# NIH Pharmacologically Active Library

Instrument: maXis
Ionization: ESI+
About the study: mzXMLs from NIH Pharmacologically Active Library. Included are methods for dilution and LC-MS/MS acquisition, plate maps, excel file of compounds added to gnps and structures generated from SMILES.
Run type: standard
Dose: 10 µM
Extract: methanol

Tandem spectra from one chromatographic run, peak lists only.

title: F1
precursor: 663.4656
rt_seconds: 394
{495.266, 100}
{439.202, 90}
{383.140, 78}
{496.267, 41}
{551.326, 37}
{327.077, 33}
{440.204, 25}
{552.330, 16}
{497.268, 14}
{384.142, 13}

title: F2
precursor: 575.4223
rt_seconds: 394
{451.063, 100}
{534.330, 93}
{252.230, 85}
{546.321, 81}
{174.000, 79}
{504.299, 78}
{543.120, 78}
{348.279, 72}
{393.223, 72}
{184.127, 71}

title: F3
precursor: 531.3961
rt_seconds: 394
{171.046, 100}
{349.164, 95}
{309.205, 91}
{175.131, 86}
{369.214, 86}
{463.752, 86}
{501.237, 84}
{192.937, 82}
{202.114, 80}
{477.738, 80}

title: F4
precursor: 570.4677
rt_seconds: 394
{304.128, 100}
{325.201, 84}
{313.190, 79}
{532.326, 79}
{515.832, 73}
{289.145, 72}
{319.220, 70}
{102.093, 69}
{311.295, 67}
{231.157, 64}

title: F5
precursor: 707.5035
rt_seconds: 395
{439.211, 100}
{383.146, 87}
{607.386, 77}
{552.328, 57}
{495.258, 56}
{307.112, 52}
{683.424, 51}
{500.703, 47}
{544.485, 45}
{607.355, 44}

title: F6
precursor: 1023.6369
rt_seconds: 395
{361.176, 100}
{685.424, 65}
{686.437, 26}
{362.178, 22}
{189.129, 21}
{361.236, 20}
{359.176, 18}
{912.493, 16}
{365.131, 14}
{607.384, 14}

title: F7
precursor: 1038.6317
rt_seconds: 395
{685.432, 100}
{686.438, 45}
{351.944, 18}
{375.331, 15}
{376.317, 14}
{501.206, 14}
{374.302, 14}
{378.252, 13}
{659.331, 13}
{687.469, 13}

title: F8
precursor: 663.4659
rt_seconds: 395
{495.264, 100}
{439.202, 84}
{383.139, 78}
{496.269, 39}
{551.325, 37}
{327.078, 35}
{440.206, 25}
{552.327, 19}
{384.141, 18}
{663.461, 14}

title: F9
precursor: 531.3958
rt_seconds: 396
{486.821, 100}
{377.842, 92}
{268.791, 89}
{384.888, 82}
{345.285, 75}
{267.022, 72}
{345.189, 71}
{89.888, 69}
{151.145, 69}
{493.479, 66}

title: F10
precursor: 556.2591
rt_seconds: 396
{288.157, 100}
{247.113, 47}
{246.109, 25}
{412.200, 24}
{554.370, 21}
{303.175, 18}
{413.189, 15}
{189.070, 15}
{356.132, 13}
{425.668, 12}

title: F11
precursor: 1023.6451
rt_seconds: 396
{685.431, 100}
{686.438, 97}
{361.173, 67}
{246.857, 36}
{621.093, 31}
{366.146, 30}
{362.313, 28}
{367.213, 28}
{390.201, 27}
{684.621, 27}

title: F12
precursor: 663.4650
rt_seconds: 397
{495.265, 100}
{439.203, 79}
{383.140, 73}
{496.267, 45}
{551.327, 38}
{327.079, 36}
{440.207, 28}
{384.144, 24}
{607.389, 18}
{552.332, 17}

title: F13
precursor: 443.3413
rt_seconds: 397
{443.335, 100}
{278.080, 26}
{353.180, 16}
{353.682, 12}
{267.051, 12}
{229.909, 11}
{352.673, 11}
{354.683, 11}
{208.034, 10}
{355.163, 10}

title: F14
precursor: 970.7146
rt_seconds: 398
{685.437, 100}
{686.441, 57}
{687.437, 23}
{311.257, 18}
{305.301, 18}
{309.128, 17}
{320.082, 12}
{624.258, 11}
{266.801, 10}
{441.971, 10}

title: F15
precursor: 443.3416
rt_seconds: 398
{352.678, 100}
{261.136, 63}
{353.669, 54}
{191.147, 49}
{354.174, 45}
{353.188, 44}
{403.199, 44}
{172.117, 41}
{344.660, 33}
{102.089, 31}

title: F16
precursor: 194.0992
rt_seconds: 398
{194.097, 100}
{178.069, 78}
{152.060, 75}
{166.076, 65}
{154.075, 53}
{165.076, 44}
{172.003, 41}
{122.102, 40}
{167.076, 39}
{93.100, 38}

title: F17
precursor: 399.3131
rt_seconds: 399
{399.310, 100}
{352.676, 16}
{95.092, 15}
{325.147, 15}
{291.074, 13}
{105.069, 12}
{278.091, 12}
{126.954, 11}
{147.120, 11}
{279.131, 11}

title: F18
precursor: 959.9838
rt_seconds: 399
{685.435, 100}
{686.437, 94}
{302.159, 40}
{484.781, 35}
{128.870, 34}
{682.437, 34}
{296.258, 33}
{295.176, 32}
{294.148, 31}
{301.142, 29}

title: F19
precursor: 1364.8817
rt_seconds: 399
{701.398, 100}
{702.415, 63}
{685.439, 29}
{648.384, 27}
{663.447, 23}
{705.444, 17}
{649.371, 17}
{718.772, 17}
{376.331, 16}
{703.416, 16}

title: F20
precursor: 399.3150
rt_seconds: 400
{174.131, 100}
{117.075, 56}
{297.057, 56}
{211.230, 55}
{352.672, 55}
{204.991, 54}
{324.656, 53}
{348.091, 53}
{262.048, 52}
{135.080, 51}

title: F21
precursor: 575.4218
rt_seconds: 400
{121.025, 100}
{529.951, 89}
{223.113, 83}
{479.829, 80}
{189.021, 78}
{374.168, 74}
{328.999, 72}
{443.027, 72}
{175.133, 70}
{396.343, 69}

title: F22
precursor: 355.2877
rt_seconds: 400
{355.288, 100}
{137.060, 19}
{169.141, 17}
{312.159, 16}
{336.229, 15}
{224.981, 14}
{315.233, 14}
{167.988, 14}
{179.083, 14}
{199.115, 14}

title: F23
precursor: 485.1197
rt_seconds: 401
{483.363, 100}
{387.396, 86}
{93.115, 71}
{192.043, 71}
{366.257, 71}
{247.092, 69}
{419.173, 69}
{145.963, 67}
{192.910, 66}
{417.211, 57}

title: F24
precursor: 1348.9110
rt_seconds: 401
{685.435, 100}
{686.440, 54}
{687.441, 14}

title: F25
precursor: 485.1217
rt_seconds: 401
{191.150, 100}
{147.117, 96}
{266.015, 96}
{325.312, 96}
{310.175, 90}
{425.701, 90}
{214.080, 87}
{320.206, 87}
{333.828, 77}
{121.101, 71}

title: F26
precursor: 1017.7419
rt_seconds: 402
{355.278, 100}
{685.427, 61}
{356.290, 39}
{686.428, 39}
{687.421, 36}
{683.451, 20}
{524.790, 19}
{198.916, 18}
{252.119, 18}
{575.029, 18}

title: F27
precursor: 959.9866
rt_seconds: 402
{685.435, 100}
{686.437, 85}
{299.214, 50}
{293.137, 47}
{298.224, 45}
{297.170, 37}
{665.392, 35}
{684.218, 35}
{523.674, 33}
{763.512, 33}

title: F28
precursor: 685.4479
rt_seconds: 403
{682.919, 100}
{609.395, 96}
{498.283, 79}
{497.271, 73}
{638.263, 72}
{492.488, 66}
{682.435, 65}
{347.886, 60}
{497.537, 60}
{622.125, 60}

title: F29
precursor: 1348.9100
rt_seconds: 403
{685.434, 100}
{686.435, 48}
{687.441, 15}

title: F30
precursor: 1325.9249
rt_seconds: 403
{663.450, 100}
{607.390, 50}
{495.258, 49}
{664.450, 46}
{552.341, 40}
{439.205, 37}
{608.392, 36}
{551.333, 32}
{496.275, 30}
{495.268, 28}

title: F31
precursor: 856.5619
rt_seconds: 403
{194.095, 100}
{195.099, 22}
{854.578, 15}
{853.580, 14}
{165.071, 12}
{453.806, 11}
{71.945, 10}
{192.073, 9}
{156.023, 9}
{685.431, 9}

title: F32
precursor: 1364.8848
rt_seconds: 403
{701.407, 100}
{702.413, 73}
{703.396, 35}
{551.305, 22}
{708.507, 22}
{844.420, 19}
{663.440, 16}
{704.406, 16}
{357.205, 15}
{401.131, 14}

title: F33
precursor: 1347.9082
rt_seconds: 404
{685.435, 100}
{686.438, 42}
{687.438, 11}

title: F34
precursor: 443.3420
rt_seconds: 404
{353.679, 100}
{271.109, 59}
{352.684, 57}
{250.063, 52}
{280.079, 51}
{402.959, 51}
{191.136, 49}
{204.000, 49}
{353.176, 49}
{428.423, 48}

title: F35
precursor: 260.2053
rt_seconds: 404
{244.169, 100}
{245.176, 42}
{230.152, 17}
{228.135, 14}
{229.145, 13}
{221.119, 11}
{148.113, 10}
{153.017, 10}
{216.137, 10}
{107.089, 8}

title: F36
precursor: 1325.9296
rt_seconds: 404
{663.456, 100}
{607.387, 86}
{551.326, 76}
{664.455, 59}
{495.260, 50}
{496.265, 36}
{439.209, 27}
{665.449, 23}
{663.549, 23}
{497.251, 21}

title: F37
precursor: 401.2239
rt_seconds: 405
{399.306, 100}
{279.051, 33}
{354.667, 32}
{219.003, 32}
{279.796, 31}
{226.167, 29}
{241.102, 29}
{274.129, 29}
{281.103, 29}
{191.139, 28}

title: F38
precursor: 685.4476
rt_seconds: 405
{388.007, 100}
{609.395, 92}
{321.165, 89}
{497.267, 86}
{496.270, 79}
{553.336, 76}
{622.032, 76}
{256.248, 72}
{663.058, 72}
{675.757, 72}

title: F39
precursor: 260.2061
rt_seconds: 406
{244.168, 100}
{245.176, 94}
{230.155, 51}
{229.133, 25}
{185.123, 22}
{146.065, 21}
{174.131, 20}
{205.079, 20}
{219.752, 20}
{103.107, 19}

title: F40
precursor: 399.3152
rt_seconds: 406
{91.017, 100}
{124.158, 90}
{278.105, 84}
{324.653, 84}
{189.152, 83}
{168.089, 79}
{280.160, 76}
{396.015, 76}
{397.299, 76}
{271.119, 75}

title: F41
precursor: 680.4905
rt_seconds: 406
{495.267, 100}
{551.331, 75}
{439.205, 67}
{607.386, 39}
{552.326, 29}
{327.082, 29}
{496.273, 28}
{440.209, 25}
{383.142, 23}
{497.270, 20}

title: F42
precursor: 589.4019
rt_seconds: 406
{589.394, 100}
{358.679, 23}
{355.178, 22}
{119.082, 20}
{417.235, 20}
{546.825, 19}
{430.747, 19}
{159.903, 17}
{390.218, 17}
{527.621, 17}

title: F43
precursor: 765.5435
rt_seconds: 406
{686.439, 100}
{685.431, 96}
{703.430, 30}
{687.454, 25}
{108.078, 25}
{384.144, 23}
{725.415, 23}
{106.087, 21}
{371.789, 20}
{591.090, 20}

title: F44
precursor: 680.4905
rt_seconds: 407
{495.266, 100}
{439.200, 83}
{551.330, 58}
{383.139, 35}
{496.270, 34}
{607.390, 25}
{552.330, 20}
{677.481, 20}
{608.392, 15}
{440.207, 15}

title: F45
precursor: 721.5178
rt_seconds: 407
{685.434, 100}
{495.260, 10}
{383.135, 8}
{439.196, 8}
{496.277, 7}
{608.393, 6}
{496.256, 6}
{607.388, 6}
{530.748, 6}
{551.314, 6}

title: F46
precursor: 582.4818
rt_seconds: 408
{368.351, 100}
{311.298, 59}
{115.042, 24}
{369.356, 18}
{102.092, 16}
{123.118, 12}
{353.167, 12}
{370.363, 11}
{267.081, 11}
{548.366, 11}

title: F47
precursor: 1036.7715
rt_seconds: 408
{374.303, 100}
{375.303, 33}
{685.426, 22}
{686.433, 19}
{375.256, 19}
{588.012, 12}
{255.153, 10}
{344.221, 10}
{226.947, 10}
{327.229, 9}

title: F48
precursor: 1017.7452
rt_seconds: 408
{355.280, 100}
{685.436, 36}
{686.435, 27}
{356.288, 22}
{682.918, 20}
{359.142, 16}
{352.319, 16}
{553.107, 15}
{353.255, 15}
{421.965, 14}

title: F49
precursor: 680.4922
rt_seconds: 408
{495.264, 100}
{439.203, 85}
{551.329, 60}
{677.479, 56}
{678.483, 42}
{383.139, 33}
{496.267, 32}
{607.391, 31}
{552.330, 26}
{327.081, 24}

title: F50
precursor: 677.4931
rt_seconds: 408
{495.260, 100}
{439.202, 85}
{551.330, 62}
{383.136, 59}
{607.385, 56}
{496.265, 42}
{663.447, 34}
{552.336, 29}
{608.393, 27}
{327.073, 24}

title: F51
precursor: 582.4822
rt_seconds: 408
{368.353, 100}
{311.296, 90}
{369.354, 59}
{149.028, 49}
{328.319, 43}
{115.042, 34}
{102.089, 28}
{97.106, 28}
{128.110, 27}
{298.221, 25}

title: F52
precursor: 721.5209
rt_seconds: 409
{685.431, 100}
{495.262, 13}
{551.327, 10}
{383.140, 8}
{686.437, 7}
{607.382, 6}
{496.275, 6}
{305.086, 5}
{430.387, 4}
{341.188, 4}

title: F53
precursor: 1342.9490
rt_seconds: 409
{685.435, 100}
{686.437, 27}
{663.451, 10}
{551.320, 4}
{607.388, 4}

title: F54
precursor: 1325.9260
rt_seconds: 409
{663.453, 100}
{551.325, 92}
{607.394, 49}
{608.390, 49}
{495.267, 46}
{664.452, 39}
{496.275, 32}
{552.328, 23}
{685.435, 16}
{665.432, 14}

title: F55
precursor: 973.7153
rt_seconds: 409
{311.258, 100}
{685.436, 87}
{686.440, 68}
{687.431, 51}
{309.130, 39}
{312.263, 24}
{310.151, 23}
{315.279, 21}
{602.374, 21}
{309.198, 21}

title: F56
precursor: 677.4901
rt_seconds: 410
{495.267, 100}
{551.326, 65}
{439.203, 43}
{607.387, 41}
{496.270, 35}
{383.143, 28}
{608.393, 23}
{440.208, 20}
{663.440, 17}
{552.323, 16}

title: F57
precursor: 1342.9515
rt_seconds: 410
{685.435, 100}
{686.438, 25}
{663.453, 10}
{607.388, 4}

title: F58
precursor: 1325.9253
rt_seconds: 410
{551.327, 100}
{663.451, 98}
{495.264, 87}
{607.387, 67}
{664.454, 34}
{608.395, 24}
{496.270, 17}
{552.327, 16}
{665.460, 15}
{685.430, 13}

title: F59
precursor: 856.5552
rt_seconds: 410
{194.096, 100}
{195.104, 35}
{685.396, 20}
{682.941, 15}
{831.057, 15}
{686.449, 14}
{192.179, 14}
{76.003, 13}
{193.953, 13}
{197.106, 12}

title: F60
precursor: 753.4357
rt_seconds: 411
{685.433, 100}
{686.451, 96}
{709.381, 92}
{710.388, 73}
{712.385, 64}
{686.441, 62}
{687.443, 55}
{647.457, 51}
{94.078, 34}
{601.719, 33}

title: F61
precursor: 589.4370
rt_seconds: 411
{393.199, 100}
{393.224, 66}
{488.328, 50}
{380.287, 48}
{586.848, 48}
{423.789, 46}
{542.633, 46}
{246.738, 44}
{324.236, 44}
{581.494, 39}

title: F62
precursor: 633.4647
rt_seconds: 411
{630.242, 100}
{438.254, 72}
{259.174, 60}
{561.101, 58}
{557.439, 56}
{378.705, 54}
{487.317, 54}
{550.525, 54}
{630.748, 53}
{306.272, 52}

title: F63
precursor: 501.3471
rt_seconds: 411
{175.149, 100}
{131.085, 97}
{107.923, 81}
{353.185, 81}
{413.183, 74}
{301.270, 71}
{327.080, 71}
{482.457, 69}
{183.890, 60}
{188.127, 60}

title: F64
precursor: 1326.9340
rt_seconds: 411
{495.264, 100}
{663.451, 96}
{607.391, 80}
{551.322, 74}
{664.458, 55}
{608.397, 47}
{552.330, 38}
{496.268, 34}
{439.202, 22}
{553.333, 13}

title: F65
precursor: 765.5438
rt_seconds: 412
{685.433, 100}
{765.533, 57}
{687.444, 54}
{686.440, 47}
{283.735, 28}
{657.049, 26}
{562.380, 25}
{189.103, 24}
{665.668, 24}
{378.856, 21}

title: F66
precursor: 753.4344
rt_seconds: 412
{685.434, 100}
{686.447, 54}
{711.377, 33}
{692.411, 28}
{709.372, 27}
{695.349, 25}
{107.973, 21}
{691.408, 20}
{439.214, 20}
{647.442, 19}

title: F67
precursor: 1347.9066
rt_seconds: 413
{685.434, 100}
{686.437, 41}
{687.439, 10}

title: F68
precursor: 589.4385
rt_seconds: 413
{362.294, 100}
{241.068, 92}
{587.426, 92}
{406.350, 76}
{238.898, 67}
{253.134, 67}
{524.611, 67}
{473.510, 63}
{184.884, 62}
{394.893, 60}

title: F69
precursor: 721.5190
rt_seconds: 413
{685.433, 100}
{721.513, 19}
{551.321, 12}
{495.263, 10}
{607.383, 9}
{439.196, 8}
{496.258, 7}
{440.198, 5}
{552.331, 5}
{663.445, 4}

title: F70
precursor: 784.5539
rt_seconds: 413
{122.098, 100}
{123.098, 64}
{663.447, 44}
{685.426, 39}
{747.390, 36}
{759.440, 30}
{124.088, 27}
{567.753, 27}
{781.031, 27}
{175.133, 26}

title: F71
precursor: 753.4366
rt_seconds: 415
{685.426, 100}
{686.432, 69}
{687.447, 59}
{711.371, 58}
{709.370, 57}
{94.066, 48}
{712.364, 40}
{710.391, 39}
{695.342, 38}
{696.345, 29}

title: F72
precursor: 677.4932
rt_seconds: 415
{495.265, 100}
{551.325, 75}
{439.203, 47}
{607.393, 45}
{383.139, 25}
{327.075, 17}
{608.404, 14}
{496.262, 14}
{552.330, 13}
{440.204, 9}

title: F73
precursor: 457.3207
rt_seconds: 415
{127.080, 100}
{109.099, 98}
{271.247, 98}
{161.128, 87}
{387.767, 85}
{269.143, 73}
{331.244, 73}
{95.082, 71}
{164.945, 71}
{455.330, 71}

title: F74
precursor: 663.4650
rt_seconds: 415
{495.266, 100}
{439.203, 86}
{383.140, 84}
{551.328, 43}
{327.079, 37}
{440.205, 32}
{496.268, 32}
{384.143, 19}
{552.333, 17}
{607.389, 12}

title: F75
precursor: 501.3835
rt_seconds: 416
{259.258, 100}
{137.118, 98}
{499.364, 98}
{228.830, 91}
{90.977, 89}
{255.204, 83}
{273.201, 78}
{114.846, 76}
{452.989, 74}
{264.983, 68}

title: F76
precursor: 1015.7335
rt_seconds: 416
{685.435, 100}
{686.435, 46}
{687.440, 11}
{685.528, 7}
{355.278, 7}
{685.706, 5}
{736.019, 4}

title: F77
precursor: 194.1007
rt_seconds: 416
{194.098, 100}
{152.061, 52}
{154.062, 34}
{126.057, 29}
{166.082, 28}
{121.027, 26}
{192.069, 26}
{127.051, 25}
{151.049, 25}
{165.068, 25}

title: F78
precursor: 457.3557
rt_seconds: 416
{457.349, 100}
{347.805, 10}
{113.050, 10}
{121.070, 9}
{295.180, 9}
{172.118, 9}
{240.155, 9}
{180.091, 8}
{134.059, 8}
{415.213, 8}

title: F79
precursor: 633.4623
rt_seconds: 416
{633.455, 100}
{545.406, 15}
{302.695, 14}
{631.744, 14}
{307.175, 14}
{596.492, 13}
{581.097, 13}
{503.410, 12}
{422.475, 12}
{464.717, 12}

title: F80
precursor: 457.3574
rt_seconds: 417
{78.965, 100}
{144.933, 96}
{295.193, 84}
{245.208, 82}
{381.689, 82}
{117.061, 81}
{175.091, 75}
{230.193, 74}
{156.899, 72}
{371.198, 72}

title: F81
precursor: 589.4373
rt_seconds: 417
{267.236, 100}
{545.405, 76}
{587.745, 75}
{378.221, 71}
{487.306, 71}
{553.555, 71}
{195.161, 70}
{415.691, 70}
{487.332, 70}
{169.086, 67}

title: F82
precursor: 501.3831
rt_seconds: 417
{68.913, 100}
{420.999, 91}
{163.963, 87}
{381.095, 87}
{499.109, 87}
{184.892, 78}
{238.246, 76}
{191.849, 73}
{365.240, 73}
{456.269, 69}

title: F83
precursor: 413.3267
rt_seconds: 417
{413.326, 100}
{147.118, 60}
{269.025, 54}
{109.105, 31}
{306.847, 27}
{293.080, 26}
{342.067, 26}
{410.392, 25}
{287.033, 25}
{347.192, 24}

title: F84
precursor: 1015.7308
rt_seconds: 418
{685.441, 100}
{686.436, 41}
{687.447, 27}
{682.924, 27}
{355.283, 24}
{682.433, 22}
{204.051, 20}
{682.402, 19}
{352.370, 16}
{686.294, 16}

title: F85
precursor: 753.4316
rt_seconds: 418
{685.430, 100}
{693.353, 37}
{711.381, 33}
{710.387, 31}
{693.408, 26}
{712.384, 25}
{696.350, 23}
{686.441, 22}
{709.371, 22}
{691.915, 20}

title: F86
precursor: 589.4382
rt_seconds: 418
{202.995, 100}
{224.035, 88}
{543.413, 88}
{320.744, 80}
{315.250, 79}
{123.120, 77}
{461.658, 77}
{406.334, 73}
{223.018, 71}
{419.897, 71}

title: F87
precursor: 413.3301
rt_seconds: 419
{325.086, 100}
{148.122, 77}
{189.903, 69}
{251.004, 68}
{151.076, 65}
{394.672, 60}
{117.070, 59}
{135.005, 59}
{305.052, 58}
{382.070, 53}

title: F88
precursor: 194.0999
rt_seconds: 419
{194.097, 100}
{179.080, 38}
{178.063, 37}
{152.061, 36}
{176.064, 24}
{142.968, 23}
{169.094, 21}
{70.902, 21}
{61.007, 20}
{192.078, 20}

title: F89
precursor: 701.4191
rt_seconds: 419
{682.938, 100}
{682.422, 77}
{551.333, 72}
{590.392, 63}
{418.341, 55}
{683.439, 52}
{123.093, 50}
{589.295, 50}
{398.823, 49}
{563.239, 48}

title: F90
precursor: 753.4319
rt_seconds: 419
{686.441, 100}
{685.439, 89}
{709.382, 59}
{711.385, 55}
{712.370, 49}
{710.380, 45}
{687.433, 40}
{94.064, 26}
{600.825, 26}
{663.939, 24}

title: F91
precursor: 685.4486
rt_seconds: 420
{496.267, 100}
{384.137, 49}
{441.208, 43}
{440.204, 37}
{608.389, 36}
{552.338, 31}

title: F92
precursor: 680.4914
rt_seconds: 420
{495.265, 100}
{551.324, 58}
{439.202, 57}
{496.269, 34}
{607.392, 33}
{552.328, 26}
{383.141, 25}
{608.390, 18}
{440.210, 17}
{663.465, 12}

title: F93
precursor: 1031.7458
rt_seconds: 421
{369.295, 100}
{369.267, 100}
{370.299, 60}
{370.265, 31}
{685.434, 28}
{369.215, 26}
{686.418, 20}
{371.264, 15}
{197.982, 13}
{367.247, 13}

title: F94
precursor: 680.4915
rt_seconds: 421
{495.264, 100}
{439.203, 81}
{551.328, 66}
{383.140, 36}
{607.390, 35}
{552.332, 17}
{440.205, 17}
{496.267, 15}
{384.147, 12}
{608.386, 12}

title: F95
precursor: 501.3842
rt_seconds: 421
{327.311, 100}
{283.293, 98}
{497.959, 98}
{235.869, 91}
{269.029, 91}
{319.765, 91}
{448.144, 91}
{177.061, 88}
{184.898, 88}
{236.153, 88}

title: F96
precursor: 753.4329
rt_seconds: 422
{685.434, 100}
{711.373, 54}
{710.390, 53}
{709.379, 45}
{686.428, 39}
{687.451, 24}
{692.445, 21}
{647.443, 20}
{695.336, 19}
{691.398, 15}

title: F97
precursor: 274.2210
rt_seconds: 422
{258.185, 100}
{259.186, 63}
{244.169, 35}
{93.071, 13}
{230.153, 12}
{143.085, 11}
{134.022, 10}
{246.198, 10}
{217.142, 9}
{245.173, 9}

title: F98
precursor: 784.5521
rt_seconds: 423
{122.097, 100}
{123.095, 38}
{685.422, 18}
{686.429, 15}
{780.525, 14}
{496.261, 14}
{106.072, 14}
{61.983, 13}
{122.124, 12}
{561.488, 12}

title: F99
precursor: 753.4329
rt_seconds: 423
{685.435, 100}
{709.378, 60}
{711.391, 49}
{710.385, 48}
{686.440, 39}
{695.338, 22}
{687.433, 17}
{269.098, 17}
{712.390, 14}
{647.435, 14}

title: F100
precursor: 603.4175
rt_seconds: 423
{579.969, 100}
{135.119, 79}
{331.197, 74}
{412.229, 71}
{557.364, 70}
{393.179, 66}
{403.871, 61}
{101.060, 60}
{496.273, 57}
{362.007, 51}

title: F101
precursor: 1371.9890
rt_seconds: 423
{607.388, 100}
{663.450, 80}
{551.328, 60}
{664.454, 54}
{708.503, 42}
{608.386, 36}
{709.503, 29}
{495.274, 28}
{552.343, 20}
{685.422, 16}

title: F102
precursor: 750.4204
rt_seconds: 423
{709.382, 100}
{685.434, 95}
{710.387, 74}
{712.381, 58}
{711.376, 54}
{686.438, 40}
{747.404, 28}
{649.287, 25}
{495.245, 25}
{713.394, 22}

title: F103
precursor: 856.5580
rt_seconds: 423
{194.096, 100}
{195.099, 18}
{685.437, 13}
{686.435, 6}
{196.107, 6}
{149.863, 5}
{693.440, 5}
{336.021, 5}
{69.981, 5}
{116.037, 5}

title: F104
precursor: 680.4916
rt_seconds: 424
{495.266, 100}
{439.204, 79}
{551.327, 45}
{607.385, 31}
{496.268, 30}
{383.140, 29}
{552.330, 23}
{440.204, 17}
{608.390, 16}
{497.267, 15}

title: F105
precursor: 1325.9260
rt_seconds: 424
{495.265, 100}
{663.452, 90}
{607.389, 89}
{551.327, 88}
{608.389, 47}
{552.336, 40}
{664.454, 35}
{496.269, 34}
{439.204, 25}
{609.402, 21}

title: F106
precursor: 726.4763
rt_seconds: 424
{685.435, 100}
{686.438, 41}
{687.442, 13}

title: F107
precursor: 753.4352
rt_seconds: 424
{685.426, 100}
{686.440, 70}
{711.375, 33}
{709.380, 31}
{710.387, 29}
{712.388, 27}
{691.895, 26}
{647.430, 25}
{691.426, 24}
{692.393, 23}

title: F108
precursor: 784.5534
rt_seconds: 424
{122.096, 100}
{685.433, 23}
{747.410, 21}
{686.424, 19}
{551.343, 18}
{124.086, 17}
{439.195, 16}
{123.074, 15}
{451.055, 14}
{406.736, 14}

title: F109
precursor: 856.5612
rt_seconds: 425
{194.096, 100}
{195.099, 12}
{686.436, 11}
{685.424, 11}
{196.085, 10}
{685.461, 9}
{852.618, 9}
{199.129, 8}
{600.192, 6}
{160.987, 6}

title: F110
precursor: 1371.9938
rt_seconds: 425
{663.449, 100}
{551.325, 52}
{664.457, 47}
{708.517, 34}
{607.390, 31}
{552.332, 26}
{495.266, 26}
{665.446, 22}
{685.426, 20}
{709.505, 19}

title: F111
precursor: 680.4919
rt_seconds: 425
{495.267, 100}
{439.203, 61}
{551.325, 47}
{383.139, 39}
{496.270, 31}
{607.388, 30}
{327.079, 20}
{440.204, 20}
{552.332, 17}
{384.141, 15}

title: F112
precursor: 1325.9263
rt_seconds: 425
{551.329, 100}
{495.264, 90}
{663.454, 87}
{607.387, 85}
{664.458, 57}
{552.331, 47}
{496.265, 43}
{608.396, 29}
{383.138, 13}
{609.398, 12}

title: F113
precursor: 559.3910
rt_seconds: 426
{174.126, 100}
{406.230, 100}
{139.156, 98}
{224.107, 96}
{299.115, 94}
{158.961, 86}
{515.390, 84}
{513.409, 78}
{537.348, 78}
{557.520, 78}

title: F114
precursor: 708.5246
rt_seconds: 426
{607.392, 100}
{439.197, 68}
{551.325, 64}
{495.261, 63}
{663.440, 49}
{552.328, 46}
{664.448, 30}
{496.266, 27}
{706.473, 23}
{650.440, 23}

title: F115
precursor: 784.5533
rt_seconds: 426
{122.096, 100}
{685.439, 31}
{107.076, 22}
{123.094, 20}
{495.278, 18}
{496.264, 17}
{551.341, 16}
{686.432, 15}
{62.011, 13}
{687.424, 11}

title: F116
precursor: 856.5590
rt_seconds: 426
{194.096, 100}
{195.101, 32}
{685.440, 20}
{686.435, 15}
{687.446, 10}
{178.894, 8}
{686.473, 8}
{192.175, 7}
{352.673, 7}
{78.905, 7}

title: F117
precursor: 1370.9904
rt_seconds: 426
{663.450, 100}
{551.331, 60}
{664.458, 55}
{607.386, 47}
{708.507, 32}
{665.457, 27}
{608.393, 26}
{552.331, 25}
{495.250, 19}
{710.527, 19}

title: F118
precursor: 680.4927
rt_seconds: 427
{495.266, 100}
{439.203, 83}
{383.139, 58}
{496.270, 50}
{551.326, 43}
{440.208, 28}
{552.335, 24}
{607.388, 20}
{384.142, 15}
{327.080, 14}
